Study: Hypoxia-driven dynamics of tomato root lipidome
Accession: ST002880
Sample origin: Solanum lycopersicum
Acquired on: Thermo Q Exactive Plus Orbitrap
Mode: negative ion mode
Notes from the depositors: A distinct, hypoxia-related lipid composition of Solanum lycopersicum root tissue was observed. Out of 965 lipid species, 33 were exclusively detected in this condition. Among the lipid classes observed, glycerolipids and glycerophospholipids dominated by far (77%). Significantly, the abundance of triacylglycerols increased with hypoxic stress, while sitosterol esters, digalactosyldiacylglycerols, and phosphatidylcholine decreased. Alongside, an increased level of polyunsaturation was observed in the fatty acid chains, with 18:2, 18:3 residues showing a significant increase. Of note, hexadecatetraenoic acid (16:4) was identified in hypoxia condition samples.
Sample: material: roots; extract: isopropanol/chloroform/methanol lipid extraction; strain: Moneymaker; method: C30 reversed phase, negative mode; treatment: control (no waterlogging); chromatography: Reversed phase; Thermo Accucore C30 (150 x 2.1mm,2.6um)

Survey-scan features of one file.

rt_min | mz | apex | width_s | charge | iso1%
4.80 | 101.9400 | 2.2e5 | 25 | - | -
4.80 | 147.9200 | 1.4e5 | 81 | - | -
4.83 | 112.9799 | 1.1e5 | 3 | - | -
4.83 | 115.9152 | 9.1e4 | 13 | - | -
4.83 | 115.9593 | 8.6e4 | 4 | - | -
4.83 | 114.9885 | 8.4e4 | 24 | - | -
4.83 | 128.9272 | 6.7e4 | 71 | - | -
4.86 | 100.9245 | 4.0e5 | 4 | - | -
4.86 | 113.0229 | 1.5e5 | 8 | - | -
4.86 | 112.9808 | 1.2e5 | 7 | - | -
4.86 | 144.9169 | 9.0e4 | 11 | - | -
4.86 | 115.9243 | 7.9e4 | 3 | - | -
4.87 | 113.9875 | 3.8e5 | 26 | - | -
4.87 | 160.9782 | 1.3e5 | 25 | - | -
4.87 | 112.9802 | 1.2e5 | 12 | - | -
4.87 | 349.2418 | 1.2e5 | 9 | 1 | 20
4.87 | 115.9151 | 9.3e4 | 12 | - | -
4.87 | 158.9673 | 7.8e4 | 7 | - | -
4.87 | 118.9313 | 6.5e4 | 41 | - | -
4.88 | 115.8783 | 8.8e4 | 13 | - | -
4.88 | 146.9377 | 7.1e4 | 94 | - | -
4.88 | 148.9379 | 6.7e4 | 55 | - | -
4.90 | 428.1869 | 5.4e4 | 14 | - | -
4.91 | 112.9875 | 1.1e5 | 15 | - | -
4.91 | 158.9810 | 6.3e4 | 20 | - | -
4.91 | 160.9727 | 3.6e5 | 23 | 1 | 6
4.91 | 112.9448 | 1.1e5 | 12 | - | -
4.91 | 144.8649 | 7.5e4 | 13 | - | -
4.91 | 158.9087 | 6.8e4 | 11 | - | -
4.93 | 113.0233 | 1.4e5 | 2 | - | -
4.93 | 325.2385 | 6.7e4 | 10 | - | -
4.94 | 379.1582 | 4.1e5 | 10 | 1 | 25
4.94 | 130.9277 | 2.4e5 | 40 | - | -
4.94 | 279.2329 | 1.2e5 | 9 | 1 | 26
4.95 | 538.1330 | 1.1e5 | 9 | 1 | 56
4.95 | 422.1615 | 6.0e4 | 10 | - | -
4.97 | 144.9162 | 8.6e4 | 6 | - | -
4.97 | 408.1609 | 5.4e4 | 11 | - | -
4.98 | 117.9177 | 3.5e5 | 8 | - | -
4.98 | 146.9222 | 1.9e5 | 10 | - | -
5.01 | 131.9143 | 3.8e5 | 18 | - | -
5.02 | 100.9245 | 3.3e5 | 2 | - | -
5.02 | 144.9167 | 9.1e4 | 8 | - | -
5.02 | 115.9151 | 7.6e4 | 9 | - | -
5.03 | 144.8663 | 7.2e4 | 3 | - | -
5.05 | 134.8936 | 3.9e5 | 2 | - | -
5.06 | 113.0235 | 8.1e4 | 3 | - | -
5.06 | 144.9797 | 7.0e4 | 7 | - | -
5.07 | 386.1403 | 1.4e5 | 13 | - | -
5.09 | 115.8784 | 7.8e4 | 5 | - | -
5.11 | 341.1425 | 6.3e4 | 9 | - | -
5.13 | 134.9205 | 1.4e5 | 58 | - | -
5.13 | 112.9461 | 6.1e4 | 3 | - | -
5.14 | 131.9143 | 3.9e5 | 23 | - | -
5.14 | 100.9245 | 3.7e5 | 4 | - | -
5.14 | 130.9277 | 2.2e5 | 18 | - | -
5.14 | 113.0236 | 8.1e4 | 3 | - | -
5.14 | 115.9604 | 8.1e4 | 5 | - | -
5.14 | 144.9797 | 7.8e4 | 4 | - | -
5.14 | 135.8936 | 6.1e4 | 79 | - | -
5.17 | 115.9151 | 9.5e4 | 15 | - | -
5.17 | 117.9177 | 4.0e5 | 14 | - | -
5.17 | 115.8788 | 9.7e4 | 8 | - | -
5.17 | 144.8656 | 8.2e4 | 7 | - | -
5.17 | 112.9448 | 7.4e4 | 5 | - | -
5.20 | 144.9164 | 1.0e5 | 21 | - | -
5.20 | 113.0228 | 1.0e5 | 5 | - | -
5.20 | 115.9593 | 9.1e4 | 6 | 1 | 12
5.20 | 144.9783 | 8.5e4 | 5 | - | -
5.20 | 112.9805 | 7.1e4 | 15 | - | -
5.20 | 163.9208 | 6.8e4 | 56 | - | -
5.24 | 101.9399 | 2.0e5 | 21 | - | -
5.29 | 257.9084 | 3.7e5 | 53 | - | -
5.29 | 115.9155 | 7.7e4 | 19 | - | -
5.29 | 371.8857 | 7.4e4 | 39 | - | -
5.30 | 173.9252 | 4.0e5 | 53 | - | -
5.31 | 115.9602 | 7.2e4 | 7 | - | -
5.31 | 289.8464 | 5.4e4 | 25 | - | -
5.32 | 144.8668 | 7.2e4 | 5 | - | -
5.32 | 213.9180 | 1.2e5 | 52 | - | -
5.36 | 134.8933 | 4.1e5 | 6 | - | -
5.36 | 101.9322 | 2.8e5 | 4 | - | -
5.36 | 130.9277 | 2.0e5 | 7 | - | -
5.36 | 144.9170 | 8.6e4 | 23 | - | -
5.36 | 115.8782 | 7.1e4 | 6 | - | -
5.36 | 112.9450 | 5.6e4 | 11 | - | -
5.37 | 115.8792 | 7.9e4 | 3 | - | -
5.41 | 665.3577 | 6.1e4 | 8 | 1 | 38
5.41 | 115.9150 | 8.0e4 | 6 | - | -
5.41 | 112.9803 | 5.9e4 | 10 | - | -
5.42 | 418.8761 | 7.5e4 | 44 | - | -
5.42 | 144.8668 | 7.4e4 | 3 | - | -
5.42 | 197.8558 | 5.9e4 | 57 | - | -
5.42 | 116.9237 | 5.9e4 | 35 | - | -
5.45 | 115.9591 | 6.8e4 | 8 | 1 | 14
5.46 | 134.8933 | 4.4e5 | 4 | - | -
5.46 | 130.9277 | 2.1e5 | 6 | - | -
5.49 | 115.8795 | 7.8e4 | 6 | - | -
5.50 | 131.9143 | 3.2e5 | 6 | - | -
5.50 | 119.9229 | 8.6e4 | 55 | - | -
5.50 | 112.9808 | 6.1e4 | 5 | - | -
5.51 | 115.9602 | 7.7e4 | 5 | - | -
5.51 | 163.8963 | 7.1e4 | 46 | - | -
5.51 | 112.9803 | 6.4e4 | 13 | - | -
5.51 | 148.9378 | 5.4e4 | 5 | - | -
5.52 | 134.8933 | 4.1e5 | 4 | - | -
5.52 | 144.9162 | 9.7e4 | 26 | - | -
5.52 | 115.9151 | 8.7e4 | 11 | - | -
5.52 | 244.8485 | 7.7e4 | 55 | - | -
5.53 | 100.9245 | 3.5e5 | 4 | - | -
5.53 | 144.9796 | 6.3e4 | 5 | - | -
5.54 | 131.9143 | 3.2e5 | 4 | - | -
5.58 | 114.9327 | 3.0e5 | 4 | - | -
5.60 | 100.9245 | 3.3e5 | 4 | - | -
5.61 | 101.9323 | 3.0e5 | 24 | - | -
5.61 | 417.8757 | 1.8e5 | 58 | - | -
5.61 | 115.9150 | 7.7e4 | 6 | - | -
5.61 | 144.8650 | 7.6e4 | 6 | - | -
5.61 | 115.8784 | 7.6e4 | 6 | - | -
5.61 | 112.9448 | 5.8e4 | 6 | - | -
5.61 | 287.9035 | 5.4e4 | 44 | - | -
5.64 | 134.8933 | 4.3e5 | 10 | - | -
5.66 | 335.9121 | 5.6e4 | 42 | - | -
5.68 | 115.9153 | 7.7e4 | 10 | - | -
5.68 | 115.8794 | 6.9e4 | 6 | - | -
5.69 | 114.9327 | 2.8e5 | 7 | - | -
5.69 | 130.9277 | 1.9e5 | 10 | - | -
5.69 | 144.9795 | 7.1e4 | 4 | - | -
5.70 | 100.9245 | 3.3e5 | 8 | - | -
5.71 | 131.9144 | 2.4e5 | 4 | - | -
5.73 | 144.8664 | 7.0e4 | 9 | - | -
5.75 | 115.9153 | 7.0e4 | 9 | - | -
5.76 | 112.9459 | 5.5e4 | 9 | - | -
5.76 | 100.9245 | 3.3e5 | 2 | - | -
5.80 | 102.9305 | 7.7e4 | 13 | - | -
5.83 | 144.9163 | 8.8e4 | 10 | - | -
5.83 | 112.9801 | 6.2e4 | 16 | - | -
5.84 | 100.9245 | 3.7e5 | 4 | - | -
5.84 | 131.9143 | 3.1e5 | 13 | - | -
5.84 | 113.0228 | 9.2e4 | 5 | - | -
5.84 | 115.9153 | 7.8e4 | 7 | - | -
5.84 | 144.9780 | 7.6e4 | 6 | - | -
5.84 | 117.9177 | 4.1e5 | 42 | - | -
5.84 | 101.9322 | 3.2e5 | 16 | - | -
5.84 | 114.9326 | 3.2e5 | 69 | - | -
5.84 | 130.9277 | 2.1e5 | 10 | - | -
5.84 | 293.8697 | 8.6e4 | 42 | - | -
5.84 | 115.9149 | 7.6e4 | 15 | - | -
5.84 | 115.9158 | 6.7e4 | 4 | - | -
5.84 | 299.2591 | 6.4e4 | 9 | 1 | 28
5.85 | 144.8654 | 7.1e4 | 8 | - | -
5.86 | 115.8787 | 7.3e4 | 9 | - | -
5.88 | 148.9379 | 6.7e4 | 22 | - | -
5.90 | 112.9453 | 1.1e5 | 5 | - | -
5.90 | 112.9798 | 1.0e5 | 5 | - | -
5.90 | 100.9245 | 2.9e5 | 11 | - | -
5.91 | 468.1430 | 6.6e4 | 21 | - | -
5.91 | 158.9095 | 5.8e4 | 5 | - | -
5.92 | 158.9896 | 8.0e4 | 11 | - | -
5.92 | 158.9812 | 6.5e4 | 5 | - | -
5.93 | 112.9802 | 1.2e5 | 13 | - | -
5.94 | 113.0234 | 1.4e5 | 4 | - | -
5.94 | 112.9808 | 9.3e4 | 5 | - | -
5.94 | 159.0391 | 6.2e4 | 7 | - | -
5.96 | 158.9671 | 5.6e4 | 8 | - | -
6.01 | 131.9143 | 2.7e5 | 2 | - | -
6.01 | 130.9276 | 1.7e5 | 3 | - | -
6.01 | 113.0228 | 1.2e5 | 3 | - | -
6.02 | 118.9229 | 4.2e5 | 4 | - | -
6.04 | 112.9457 | 1.1e5 | 3 | - | -
6.04 | 144.9163 | 7.3e4 | 24 | - | -
6.04 | 115.9605 | 6.3e4 | 5 | - | -
6.08 | 115.9152 | 7.1e4 | 14 | - | -
6.09 | 384.1610 | 8.5e4 | 21 | - | -
6.09 | 118.9227 | 3.3e5 | 3 | - | -
6.09 | 158.9677 | 8.1e4 | 10 | - | -
6.12 | 131.0337 | 1.1e5 | 481 | - | -
6.13 | 112.9802 | 1.4e5 | 11 | - | -
6.13 | 158.9895 | 9.6e4 | 5 | - | -
6.13 | 158.9104 | 7.1e4 | 5 | - | -
6.15 | 514.1329 | 2.4e5 | 7 | 1 | 41
6.15 | 356.1602 | 1.3e5 | 8 | 1 | 20
6.15 | 255.2328 | 9.0e4 | 7 | - | -
6.15 | 158.9677 | 8.2e4 | 18 | - | -
6.15 | 398.1613 | 8.0e4 | 20 | - | -
6.15 | 610.3902 | 7.2e4 | 5 | 1 | 39
6.15 | 261.9140 | 6.4e4 | 15 | - | -
6.15 | 301.2383 | 6.3e4 | 8 | 1 | 27
6.16 | 113.0226 | 1.6e5 | 5 | - | -
6.16 | 112.9803 | 1.3e5 | 22 | - | -
6.17 | 147.9200 | 1.2e5 | 204 | - | -
6.18 | 113.9875 | 4.6e5 | 38 | - | -
6.18 | 118.9229 | 3.4e5 | 7 | - | -
6.18 | 146.9221 | 1.7e5 | 22 | 1 | 12
6.18 | 248.9602 | 1.6e5 | 8 | - | -
6.18 | 148.9378 | 6.2e4 | 15 | - | -
6.19 | 117.9177 | 3.0e5 | 4 | - | -
6.19 | 112.9448 | 1.3e5 | 9 | - | -
6.19 | 112.9874 | 1.3e5 | 6 | - | -
6.23 | 115.9151 | 8.1e4 | 7 | - | -
6.25 | 100.9245 | 2.9e5 | 10 | - | -
6.25 | 130.9277 | 1.9e5 | 15 | - | -
6.25 | 115.9151 | 8.1e4 | 15 | - | -
6.26 | 113.0232 | 1.3e5 | 6 | - | -
6.26 | 115.9593 | 7.4e4 | 6 | 1 | 13
6.28 | 117.9177 | 3.3e5 | 5 | - | -
6.29 | 144.9162 | 8.4e4 | 12 | - | -
6.30 | 131.9143 | 3.0e5 | 7 | - | -
6.31 | 158.9896 | 7.4e4 | 8 | - | -
6.32 | 115.8793 | 7.3e4 | 5 | - | -
6.32 | 148.9377 | 5.9e4 | 3 | - | -
6.33 | 116.9236 | 6.0e4 | 12 | - | -
6.34 | 113.0237 | 7.0e4 | 7 | - | -
6.35 | 115.9603 | 7.1e4 | 6 | - | -
6.35 | 144.9796 | 5.9e4 | 6 | - | -
6.36 | 134.8937 | 2.9e5 | 3 | - | -
6.36 | 113.0226 | 1.1e5 | 3 | - | -
6.39 | 112.9448 | 9.1e4 | 3 | - | -
6.39 | 410.1765 | 6.6e4 | 17 | - | -
6.40 | 596.3933 | 1.0e5 | 8 | 1 | 36
6.41 | 113.9248 | 4.6e5 | 2 | - | -
6.42 | 112.9451 | 1.1e5 | 6 | - | -
6.42 | 158.9091 | 5.4e4 | 7 | - | -
6.42 | 381.1738 | 4.5e5 | 11 | 1 | 21
6.42 | 113.9248 | 4.5e5 | 2 | - | -
6.42 | 146.9221 | 1.2e5 | 5 | - | -
6.42 | 148.9378 | 5.5e4 | 8 | - | -
6.43 | 281.2485 | 8.5e4 | 7 | - | -
6.43 | 424.1771 | 5.9e4 | 9 | - | -
6.44 | 112.9803 | 1.2e5 | 6 | - | -
6.44 | 540.1487 | 1.2e5 | 17 | 1 | 52
6.44 | 248.9602 | 8.0e4 | 5 | - | -
6.44 | 158.9679 | 5.6e4 | 8 | - | -
6.44 | 327.2541 | 5.6e4 | 12 | 1 | 29
6.47 | 113.0225 | 1.1e5 | 4 | - | -
6.51 | 100.9245 | 3.3e5 | 4 | - | -
6.51 | 144.9164 | 9.3e4 | 15 | - | -
6.51 | 115.9152 | 8.3e4 | 14 | - | -
6.53 | 213.9179 | 7.8e4 | 14 | - | -
6.54 | 116.9237 | 5.5e4 | 15 | - | -
6.54 | 418.8761 | 6.6e4 | 32 | - | -
6.54 | 244.8484 | 6.6e4 | 15 | - | -
6.55 | 117.9177 | 3.3e5 | 8 | - | -
6.57 | 371.8856 | 5.5e4 | 13 | - | -
6.58 | 257.9084 | 2.8e5 | 16 | - | -
6.58 | 144.8655 | 7.0e4 | 10 | - | -
6.58 | 499.3639 | 1.3e5 | 25 | - | -
6.58 | 179.8913 | 7.5e4 | 17 | - | -
6.59 | 293.8696 | 7.4e4 | 33 | - | -
6.60 | 134.8933 | 4.4e5 | 4 | - | -
6.60 | 100.9245 | 3.4e5 | 5 | - | -
6.60 | 117.9177 | 3.1e5 | 4 | - | -
6.60 | 173.9252 | 2.9e5 | 28 | - | -
6.60 | 131.9143 | 2.8e5 | 16 | - | -
6.60 | 130.9277 | 2.2e5 | 33 | - | -
6.61 | 163.8963 | 5.9e4 | 14 | - | -
6.64 | 508.3405 | 4.3e5 | 9 | 1 | 30
6.64 | 117.9177 | 3.0e5 | 2 | - | -
6.65 | 144.9169 | 8.8e4 | 15 | - | -
6.65 | 115.8798 | 6.4e4 | 4 | - | -
6.65 | 112.9461 | 6.4e4 | 7 | - | -
6.65 | 144.8670 | 6.1e4 | 5 | - | -
6.65 | 148.9379 | 5.8e4 | 22 | - | -
6.67 | 115.9150 | 8.7e4 | 23 | - | -
6.67 | 144.9782 | 7.5e4 | 6 | - | -
6.68 | 134.8933 | 4.1e5 | 7 | - | -
6.68 | 117.9177 | 3.5e5 | 11 | - | -
6.68 | 100.9245 | 3.1e5 | 9 | - | -
6.68 | 101.9322 | 3.1e5 | 39 | - | -
6.68 | 115.9594 | 8.1e4 | 6 | - | -
6.69 | 174.9551 | 2.8e5 | 192 | - | -
6.69 | 134.9205 | 1.3e5 | 76 | - | -
6.69 | 113.0228 | 1.2e5 | 9 | - | -
6.69 | 144.9166 | 9.0e4 | 11 | - | -
6.69 | 768.4816 | 5.6e4 | 7 | - | -
6.69 | 163.9208 | 5.5e4 | 28 | - | -
6.73 | 112.9449 | 1.0e5 | 5 | - | -
6.73 | 115.8786 | 8.3e4 | 8 | - | -
6.73 | 144.8655 | 7.1e4 | 10 | - | -
6.80 | 100.9244 | 3.2e5 | 2 | - | -
6.80 | 113.0221 | 6.8e4 | 5 | - | -
6.80 | 158.9673 | 5.6e4 | 17 | - | -
6.84 | 112.9804 | 1.1e5 | 12 | - | -
6.84 | 144.9163 | 8.2e4 | 8 | - | -
6.86 | 100.9245 | 3.4e5 | 5 | - | -
6.90 | 112.9808 | 1.3e5 | 5 | - | -
6.90 | 115.9602 | 8.3e4 | 15 | - | -
6.90 | 116.9234 | 5.9e4 | 11 | - | -
6.91 | 113.0231 | 1.5e5 | 9 | - | -
6.91 | 112.9804 | 1.2e5 | 9 | - | -
6.91 | 144.9164 | 8.5e4 | 10 | - | -
6.91 | 159.0394 | 5.6e4 | 9 | - | -
6.92 | 134.8933 | 4.4e5 | 17 | - | -
6.92 | 117.9177 | 3.4e5 | 27 | - | -
6.92 | 112.9445 | 1.0e5 | 4 | - | -
6.92 | 115.8780 | 7.1e4 | 4 | - | -
6.92 | 465.3042 | 6.8e4 | 6 | 1 | 37
6.93 | 134.9205 | 1.3e5 | 24 | - | -
6.93 | 369.1736 | 1.2e5 | 18 | 1 | 27
6.94 | 414.1715 | 3.3e5 | 19 | 1 | 25
6.94 | 309.2071 | 1.6e5 | 8 | 1 | 16
6.94 | 112.9450 | 1.1e5 | 5 | - | -
6.94 | 112.9874 | 1.1e5 | 23 | - | -
6.94 | 115.8786 | 7.8e4 | 13 | - | -
6.94 | 158.9677 | 5.9e4 | 13 | - | -
6.95 | 113.0240 | 6.2e4 | 3 | - | -
6.95 | 158.9688 | 5.7e4 | 7 | - | -
6.95 | 158.9093 | 5.5e4 | 7 | - | -
6.97 | 158.9813 | 5.4e4 | 5 | - | -
6.97 | 130.9276 | 2.0e5 | 5 | - | -
6.98 | 114.9327 | 2.8e5 | 15 | - | -
6.98 | 118.9313 | 5.5e4 | 4 | - | -
7.02 | 113.0228 | 1.4e5 | 4 | - | -
7.02 | 144.9163 | 8.8e4 | 6 | - | -
7.02 | 115.9151 | 8.5e4 | 16 | - | -
7.02 | 115.9592 | 8.4e4 | 7 | - | -
7.02 | 144.9779 | 7.4e4 | 11 | - | -
7.02 | 130.9277 | 2.3e5 | 14 | - | -
7.02 | 116.9226 | 5.9e4 | 4 | - | -
7.03 | 131.9143 | 2.9e5 | 23 | - | -
7.03 | 112.9463 | 8.1e4 | 4 | - | -
7.06 | 213.9179 | 8.7e4 | 26 | - | -
7.06 | 163.8963 | 5.6e4 | 67 | - | -
7.07 | 144.8656 | 7.4e4 | 19 | - | -
7.14 | 100.9245 | 2.9e5 | 6 | - | -
7.14 | 115.9155 | 7.7e4 | 13 | - | -
7.16 | 561.3793 | 1.9e5 | 9 | 1 | 35
7.16 | 605.4058 | 1.3e5 | 8 | 1 | 43
7.16 | 144.9790 | 6.0e4 | 6 | - | -
7.16 | 115.9158 | 5.8e4 | 4 | - | -
7.17 | 113.0231 | 9.2e4 | 4 | - | -
7.18 | 115.9599 | 6.7e4 | 6 | - | -
7.19 | 112.9446 | 6.1e4 | 2 | - | -
7.19 | 115.8783 | 6.4e4 | 2 | - | -
7.19 | 144.8649 | 6.2e4 | 2 | - | -
7.20 | 114.9327 | 3.0e5 | 8 | - | -
7.20 | 144.9165 | 8.0e4 | 17 | - | -
7.21 | 440.1871 | 6.0e4 | 6 | 1 | 40
7.22 | 115.8790 | 7.5e4 | 2 | - | -
7.24 | 113.0230 | 9.6e4 | 5 | - | -
7.24 | 414.1716 | 7.1e4 | 8 | - | -
7.26 | 100.9245 | 3.2e5 | 3 | - | -
7.26 | 115.9150 | 8.9e4 | 7 | - | -
7.26 | 112.9802 | 8.5e4 | 11 | - | -
7.26 | 144.9799 | 7.0e4 | 12 | - | -
7.26 | 115.8795 | 6.8e4 | 5 | - | -
7.26 | 293.8696 | 6.0e4 | 23 | - | -
7.26 | 144.8668 | 5.9e4 | 4 | - | -
7.27 | 130.9277 | 1.9e5 | 7 | - | -
7.27 | 417.8757 | 1.4e5 | 33 | - | -
7.33 | 134.8933 | 3.5e5 | 7 | - | -
7.34 | 144.9166 | 9.3e4 | 20 | - | -
7.34 | 115.8788 | 8.7e4 | 3 | - | -
7.34 | 112.9804 | 8.3e4 | 11 | - | -
7.34 | 144.8654 | 8.0e4 | 7 | - | -
7.34 | 112.9455 | 7.8e4 | 16 | - | -
7.35 | 101.9322 | 3.4e5 | 40 | - | -
7.35 | 114.9327 | 3.4e5 | 4 | - | -
7.35 | 115.9149 | 9.6e4 | 8 | - | -
7.36 | 134.9205 | 1.3e5 | 27 | - | -
7.36 | 115.9604 | 8.4e4 | 5 | - | -
7.37 | 116.9236 | 6.3e4 | 25 | - | -
7.38 | 131.9143 | 3.2e5 | 24 | - | -
7.38 | 130.9277 | 2.3e5 | 10 | - | -
7.38 | 605.4059 | 2.1e5 | 21 | - | -
7.38 | 119.9229 | 8.5e4 | 97 | - | -
7.39 | 101.9322 | 3.5e5 | 3 | - | -
7.41 | 100.9245 | 3.4e5 | 8 | - | -
7.41 | 115.9591 | 8.7e4 | 7 | - | -
7.41 | 144.9779 | 7.8e4 | 7 | - | -
7.42 | 148.9378 | 6.1e4 | 35 | - | -
7.44 | 113.0228 | 1.0e5 | 9 | - | -
7.45 | 100.9245 | 3.2e5 | 4 | - | -
7.45 | 610.4089 | 8.2e4 | 9 | 1 | 36
7.48 | 144.9164 | 9.1e4 | 9 | - | -
7.48 | 112.9802 | 8.8e4 | 12 | - | -
7.49 | 112.9808 | 7.5e4 | 4 | - | -
7.49 | 113.0237 | 6.6e4 | 3 | - | -
7.50 | 121.0281 | 1.4e5 | 30 | - | -
7.50 | 118.9350 | 1.0e5 | 117 | - | -
7.50 | 115.9152 | 8.9e4 | 9 | - | -
7.50 | 118.9314 | 6.9e4 | 77 | - | -
7.51 | 176.9123 | 8.7e4 | 2 | - | -
7.53 | 131.9143 | 3.2e5 | 2 | - | -
7.54 | 100.9245 | 3.8e5 | 6 | - | -
7.54 | 114.9327 | 3.7e5 | 19 | - | -
7.54 | 101.9323 | 3.3e5 | 9 | - | -
7.54 | 144.9282 | 1.1e5 | 77 | - | -
7.54 | 115.9586 | 8.4e4 | 7 | - | -
7.54 | 144.9772 | 7.5e4 | 6 | - | -
7.54 | 158.9817 | 6.2e4 | 11 | - | -
7.56 | 606.4092 | 1.1e5 | 19 | - | -
7.56 | 115.8787 | 9.4e4 | 5 | - | -
7.56 | 128.9272 | 6.4e4 | 113 | - | -
7.57 | 117.9177 | 4.0e5 | 37 | - | -
7.57 | 117.9237 | 1.2e5 | 184 | - | -
7.57 | 144.8658 | 8.6e4 | 10 | - | -
7.57 | 832.5344 | 6.0e4 | 7 | 1 | 44
7.58 | 144.9174 | 8.3e4 | 11 | - | -
7.59 | 101.9323 | 3.6e5 | 14 | - | -
